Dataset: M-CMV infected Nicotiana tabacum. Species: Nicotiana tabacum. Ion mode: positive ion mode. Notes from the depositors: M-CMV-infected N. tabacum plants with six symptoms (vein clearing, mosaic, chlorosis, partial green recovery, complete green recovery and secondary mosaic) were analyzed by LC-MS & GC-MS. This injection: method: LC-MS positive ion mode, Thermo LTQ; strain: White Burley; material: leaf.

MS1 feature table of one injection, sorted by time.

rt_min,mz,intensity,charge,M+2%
0.02,156.9,4.9e4,-,-
0.02,179.0,3.8e4,-,-
0.02,264.8,2.9e4,-,-
0.02,295.8,2.5e4,-,-
0.52,248.1,4.7e4,-,-
0.52,554.5,1.5e4,-,-
0.52,661.8,1.1e4,-,-
0.52,552.4,1.1e4,-,-
0.52,380.2,1.1e4,-,-
0.52,733.2,1.0e4,-,-
0.52,317.8,1.0e4,-,-
0.52,193.0,2.9e4,-,-
0.52,402.8,2.7e4,-,-
0.52,306.7,2.5e4,-,-
0.52,531.0,2.2e4,-,-
0.52,276.9,2.1e4,-,-
0.52,544.5,2.1e4,-,-
0.52,203.1,2.0e4,-,-
0.52,717.2,1.9e4,-,-
0.52,231.1,1.9e4,-,-
0.52,524.9,1.8e4,-,-
0.52,660.0,1.8e4,-,-
0.52,556.5,1.7e4,-,-
0.52,346.4,1.7e4,-,-
0.52,403.7,1.7e4,-,-
0.52,432.5,1.5e4,-,-
0.52,553.2,1.4e4,-,-
0.52,486.0,1.3e4,-,-
0.52,567.1,1.2e4,-,-
0.52,478.0,1.2e4,-,-
0.52,950.7,1.2e4,-,-
0.52,681.9,1.1e4,-,-
0.52,496.0,1.1e4,-,-
0.52,360.1,1.1e4,-,-
0.53,348.0,3.7e4,-,-
0.53,515.0,3.2e4,-,-
0.53,873.8,2.1e4,-,-
0.53,843.1,1.6e4,-,-
0.53,602.0,1.6e4,-,-
0.53,581.5,1.5e4,-,-
0.53,730.7,1.5e4,-,-
0.53,600.1,1.5e4,-,-
0.53,487.6,1.5e4,-,-
0.53,582.8,1.4e4,-,-
0.53,460.2,1.4e4,-,-
0.53,682.7,1.3e4,-,-
0.53,736.3,1.2e4,-,-
0.53,657.7,1.2e4,-,-
0.53,560.0,1.1e4,-,-
0.53,631.7,1.0e4,-,-
0.54,400.5,5.4e4,-,-
0.54,156.2,4.7e4,-,-
0.54,217.0,4.4e4,-,-
0.54,160.0,4.4e4,-,-
0.54,305.7,3.8e4,-,-
0.54,134.0,3.6e4,-,-
0.54,416.8,3.5e4,-,-
0.54,401.7,3.3e4,-,-
0.54,557.1,3.2e4,-,-
0.54,688.7,2.7e4,-,-
0.54,252.9,2.6e4,-,-
0.54,516.0,2.5e4,-,-
0.54,600.9,2.3e4,-,-
0.54,772.9,2.2e4,-,-
0.54,830.3,2.1e4,-,-
0.54,259.0,2.0e4,-,-
0.54,671.9,1.9e4,-,-
0.54,443.1,1.9e4,-,-
0.54,176.0,1.8e4,-,-
0.54,603.7,1.8e4,-,-
0.54,767.7,1.7e4,-,-
0.54,245.1,1.7e4,-,-
0.54,685.6,1.5e4,-,-
0.54,208.2,1.5e4,-,-
0.54,469.1,1.5e4,-,-
0.54,729.1,1.5e4,-,-
0.54,288.9,1.5e4,-,-
0.54,739.4,1.4e4,-,-
0.54,475.2,1.4e4,-,-
0.54,256.2,1.4e4,-,-
0.54,503.3,1.4e4,-,-
0.54,617.0,1.3e4,-,-
0.54,760.5,1.3e4,-,-
0.54,277.9,1.3e4,-,-
0.54,335.1,1.3e4,-,-
0.54,700.4,1.3e4,-,-
0.54,598.9,1.3e4,-,-
0.54,538.3,1.2e4,-,-
0.54,713.9,1.2e4,-,-
0.54,365.6,1.1e4,-,-
0.54,142.1,1.1e4,-,-
0.54,283.0,1.1e4,-,-
0.54,737.2,1.1e4,-,-
0.54,455.6,1.0e4,-,-
0.54,763.1,1.0e4,-,-
0.54,611.2,1.0e4,-,-
0.54,621.9,1.0e4,-,-
0.54,537.1,1.0e4,-,-
0.54,765.2,1.0e4,-,-
0.54,336.1,9.9e3,-,-
0.55,177.0,4.9e4,-,-
0.55,194.2,4.6e4,-,-
0.55,249.9,4.1e4,-,-
0.55,260.9,3.1e4,-,-
0.55,161.0,2.9e4,-,-
0.55,262.2,2.6e4,-,-
0.55,350.0,2.3e4,-,-
0.55,364.8,2.1e4,-,-
0.55,516.8,2.0e4,-,-
0.55,206.0,1.9e4,-,-
0.55,716.4,1.8e4,-,-
0.55,430.3,1.7e4,-,-
0.55,192.0,1.7e4,-,-
0.55,753.1,1.7e4,-,-
0.55,188.0,1.7e4,-,-
0.55,584.1,1.6e4,-,-
0.55,823.0,1.6e4,-,-
0.55,594.9,1.6e4,-,-
0.55,302.7,1.6e4,-,-
0.55,361.0,1.4e4,-,-
0.55,258.2,1.4e4,-,-
0.55,552.0,1.4e4,-,-
0.55,276.2,1.3e4,-,-
0.55,290.0,1.2e4,-,-
0.55,687.9,1.2e4,-,-
0.55,240.0,1.2e4,-,-
0.55,708.0,1.2e4,-,-
0.55,536.1,1.2e4,-,-
0.55,470.9,1.1e4,-,-
0.55,818.2,1.1e4,-,-
0.55,448.3,1.1e4,-,-
0.55,499.0,1.1e4,-,-
0.55,610.3,1.0e4,-,-
0.55,723.3,1.0e4,-,-
0.55,262.8,5.3e4,-,-
0.55,416.2,3.4e4,-,-
0.55,252.0,2.9e4,-,-
0.55,513.0,2.6e4,-,-
0.55,274.0,2.4e4,-,-
0.55,346.9,2.3e4,-,-
0.55,529.0,2.2e4,-,-
0.55,306.0,2.0e4,-,-
0.55,266.1,1.6e4,-,-
0.55,488.1,1.6e4,-,-
0.55,690.1,1.6e4,-,-
0.55,646.7,1.6e4,-,-
0.55,653.0,1.6e4,-,-
0.55,542.3,1.5e4,-,-
0.55,288.0,1.5e4,-,-
0.55,801.9,1.5e4,-,-
0.55,819.0,1.5e4,-,-
0.55,536.7,1.5e4,-,-
0.55,645.5,1.5e4,-,-
0.55,320.2,1.4e4,-,-
0.55,891.1,1.4e4,-,-
0.55,559.0,1.4e4,-,-
0.55,481.0,1.4e4,-,-
0.55,810.2,1.4e4,-,-
0.55,269.2,1.3e4,-,-
0.55,627.0,1.3e4,-,-
0.55,158.9,1.3e4,-,-
0.55,776.9,1.2e4,-,-
0.55,575.8,1.2e4,-,-
0.55,749.6,1.2e4,-,-
0.55,531.8,1.2e4,-,-
0.55,932.3,1.2e4,-,-
0.55,825.0,1.2e4,-,-
0.55,586.3,1.0e4,-,-
0.55,428.4,1.0e4,-,-
0.55,430.7,1.0e4,-,-
0.56,177.9,4.9e4,-,-
0.56,264.9,2.9e4,-,-
0.56,347.3,2.6e4,-,-
0.56,514.0,2.4e4,-,-
0.56,643.8,2.4e4,-,-
0.56,445.1,2.4e4,-,-
0.56,418.0,2.3e4,-,-
0.56,415.3,2.2e4,-,-
0.56,363.1,2.1e4,-,-
0.56,474.8,2.1e4,-,-
0.56,644.7,2.1e4,-,-
0.56,497.0,1.7e4,-,-
0.56,745.8,1.7e4,-,-
0.56,558.1,1.6e4,-,-
0.56,572.0,1.5e4,-,-
0.56,429.2,1.3e4,-,-
0.56,362.0,1.3e4,-,-
0.56,609.7,1.3e4,-,-
0.56,555.0,1.2e4,-,-
0.56,461.7,1.2e4,-,-
0.56,399.1,1.2e4,-,-
0.56,476.3,1.2e4,-,-
0.56,457.8,1.1e4,-,-
0.56,330.8,1.1e4,-,-
0.56,587.2,1.1e4,-,-
0.56,831.5,1.1e4,-,-
0.56,551.2,1.0e4,-,-
0.57,286.9,3.7e4,-,-
0.57,659.1,2.6e4,-,-
0.57,264.0,2.4e4,-,-
0.57,673.4,2.2e4,-,-
0.57,255.0,2.2e4,-,-
0.57,615.0,2.1e4,-,-
0.57,215.1,1.8e4,-,-
0.57,750.6,1.8e4,1,-
0.57,684.7,1.7e4,-,-
0.57,446.2,1.7e4,-,-
0.57,318.3,1.7e4,-,-
0.57,722.0,1.6e4,-,-
0.57,487.0,1.5e4,-,-
0.57,812.5,1.4e4,-,-
0.57,651.9,1.3e4,-,-
0.57,730.0,1.2e4,-,-
0.57,588.4,1.2e4,-,-
0.57,846.7,1.2e4,-,-
0.57,267.9,1.1e4,-,-
0.57,990.5,1.0e4,-,-
0.57,482.1,2.2e4,1,-
0.57,642.7,2.2e4,-,-
0.57,530.0,1.8e4,-,-
0.57,715.1,1.7e4,-,-
0.57,439.0,1.6e4,-,-
0.57,444.1,1.6e4,-,-
0.57,774.7,1.4e4,-,-
0.57,484.9,1.3e4,-,-
0.57,764.3,1.2e4,-,-
0.57,427.1,1.2e4,-,-
0.57,656.0,1.2e4,-,-
0.57,728.7,1.2e4,-,-
0.57,190.0,1.2e4,-,-
0.57,759.0,1.1e4,-,-
0.58,172.9,2.6e4,-,-
0.58,414.6,1.9e4,-,-
0.58,734.8,1.4e4,-,-
0.59,186.9,3.8e4,-,-
0.59,350.9,2.8e4,1,-
0.59,284.8,2.6e4,-,-
0.59,171.9,1.9e4,-,-
0.59,816.6,1.4e4,-,-
0.59,564.8,1.4e4,-,-
0.59,367.0,1.3e4,-,-
0.59,851.7,1.2e4,-,-
0.59,567.1,1.1e4,-,-
0.59,534.9,3.0e4,-,-
0.59,451.0,2.7e4,-,-
0.59,298.8,2.2e4,-,-
0.59,325.2,2.1e4,-,-
0.59,434.9,1.9e4,1,-
0.59,664.7,1.7e4,-,-
0.59,408.9,1.7e4,-,-
0.59,300.9,1.6e4,-,-
0.59,522.9,1.5e4,-,-
0.59,690.6,1.4e4,-,-
0.59,666.8,1.3e4,-,-
0.59,353.1,1.3e4,-,-
0.59,822.7,1.2e4,-,-
0.59,606.7,1.0e4,-,-
0.60,518.8,5.0e4,1,-
0.60,317.2,4.1e4,-,-
0.60,336.9,4.0e4,-,-
0.60,520.8,3.5e4,1,-
0.60,602.7,3.1e4,-,-
0.60,239.1,2.7e4,-,-
0.60,604.7,2.6e4,1,-
0.60,686.7,2.2e4,1,-
0.60,886.7,1.6e4,-,-
0.60,742.8,1.6e4,-,-
0.60,772.5,1.6e4,-,-
0.60,620.9,1.5e4,-,-
0.60,854.7,1.5e4,1,-
0.60,858.6,1.2e4,-,-
0.60,802.8,1.1e4,-,-
0.60,805.0,1.1e4,-,-
0.60,937.7,1.1e4,-,-
0.61,490.8,5.5e4,-,-
0.61,420.8,4.9e4,-,-
0.61,656.7,4.7e4,1,-
0.61,406.9,4.6e4,1,-
0.61,504.7,3.8e4,-,-
0.61,574.8,3.6e4,-,-
0.61,658.7,3.2e4,-,-
0.61,770.6,2.4e4,-,-
0.61,588.8,2.4e4,-,-
0.61,756.6,2.3e4,-,-
0.61,642.8,1.6e4,-,-
0.61,726.7,1.6e4,-,-
0.61,938.6,1.6e4,-,-
0.61,422.8,1.6e4,-,-
0.61,984.6,1.5e4,-,-
0.61,640.7,1.5e4,1,-
0.61,492.8,1.4e4,-,-
0.61,725.9,1.2e4,-,-
0.61,838.9,1.2e4,-,-
0.61,784.2,1.2e4,-,-
0.61,472.9,1.2e4,-,-
0.61,940.6,1.2e4,-,-
0.61,912.8,1.1e4,-,-
0.61,853.4,1.0e4,-,-
0.61,590.8,1.0e4,-,-
0.61,740.6,5.0e4,-,-
0.61,826.5,2.6e4,-,-
0.61,824.7,2.2e4,-,-
0.61,825.7,2.2e4,-,-
0.61,744.9,1.6e4,-,-
0.61,506.8,1.4e4,-,-
0.61,744.0,1.3e4,-,-
0.61,576.8,1.3e4,-,-
0.61,936.8,1.1e4,-,-
0.61,860.8,1.0e4,-,-
0.62,964.5,5.7e4,-,-
0.62,780.6,2.2e4,-,-
0.62,836.6,1.9e4,-,-
0.62,762.5,1.4e4,-,-
0.62,678.6,1.3e4,-,-
0.63,275.0,4.7e4,-,-
0.63,753.8,4.2e4,1,-
0.63,358.9,3.7e4,-,-
0.63,962.5,3.7e4,-,-
0.63,610.6,3.6e4,-,-
0.63,837.6,3.5e4,-,-
0.63,442.8,3.4e4,-,-
0.63,794.1,3.4e4,-,-
0.63,882.4,3.3e4,1,-
0.63,669.4,3.3e4,1,-
0.63,966.5,3.1e4,1,-
0.63,202.0,3.0e4,-,-
0.63,922.7,2.8e4,1,-
0.63,528.8,2.7e4,-,-
0.63,839.7,2.6e4,-,-
0.63,694.6,2.3e4,-,-
0.63,510.8,2.2e4,-,-
0.63,948.7,1.7e4,-,-
0.63,913.6,1.7e4,-,-
0.63,998.5,1.5e4,1,-
0.63,872.4,1.2e4,-,-
0.63,757.6,1.0e4,-,-
0.63,381.0,5.3e4,1,-
0.63,632.8,5.1e4,1,-
0.63,800.6,4.3e4,1,-
0.63,714.6,4.3e4,1,-
0.63,718.7,4.3e4,-,-
0.63,297.0,4.2e4,-,-
0.63,634.7,3.8e4,-,-
0.63,884.5,3.8e4,1,-
0.63,191.0,3.7e4,-,-
0.63,802.5,3.6e4,1,-
0.63,798.6,3.6e4,-,-
0.63,716.7,3.5e4,-,-
0.63,550.7,3.3e4,-,-
0.63,716.1,3.1e4,-,-
0.63,968.4,3.0e4,-,-
0.63,799.9,2.9e4,-,-
0.63,778.6,2.4e4,1,-
0.63,970.4,2.4e4,-,-
0.63,804.3,2.3e4,-,-
0.63,885.9,2.3e4,-,-
0.63,924.6,2.2e4,1,-
0.63,466.9,2.2e4,-,-
0.63,888.4,1.6e4,-,-
0.63,445.0,1.6e4,-,-
0.63,720.6,1.6e4,-,-
0.63,920.8,1.3e4,-,-
0.63,586.7,1.2e4,-,-
0.64,462.9,5.8e4,-,-
0.64,295.0,5.2e4,1,-
0.64,532.8,4.2e4,-,-
0.64,786.7,3.9e4,1,-
0.64,325.4,3.5e4,1,-
0.64,196.9,3.4e4,-,-
0.64,616.7,3.3e4,1,21
0.64,672.8,3.3e4,-,-
0.64,364.9,3.1e4,-,-
0.64,702.6,3.1e4,-,-
0.64,450.9,3.0e4,-,-
0.64,281.0,3.0e4,-,-
0.64,713.3,2.6e4,-,-
0.64,870.6,2.4e4,-,-
0.64,868.6,2.3e4,-,-
0.64,448.9,2.3e4,-,-
0.64,700.8,2.1e4,-,-
0.64,788.6,1.9e4,1,-
0.64,927.5,1.8e4,-,-
0.64,790.9,1.7e4,-,-
0.64,956.4,1.7e4,1,-
0.64,385.1,1.7e4,-,-
0.64,258.9,1.7e4,-,-
0.64,706.8,1.6e4,-,-
0.64,961.6,1.6e4,-,-
0.64,704.0,1.6e4,-,-
0.64,834.8,1.6e4,-,-
0.64,858.5,1.5e4,1,-
0.64,833.7,1.4e4,-,-
0.64,758.6,1.4e4,1,-
0.64,704.9,1.4e4,-,-
0.64,919.5,1.3e4,-,-
0.64,636.8,1.3e4,-,-
0.64,986.6,1.2e4,-,-
0.64,748.6,1.1e4,-,-
0.64,991.5,1.1e4,-,-
0.64,844.8,1.1e4,-,-
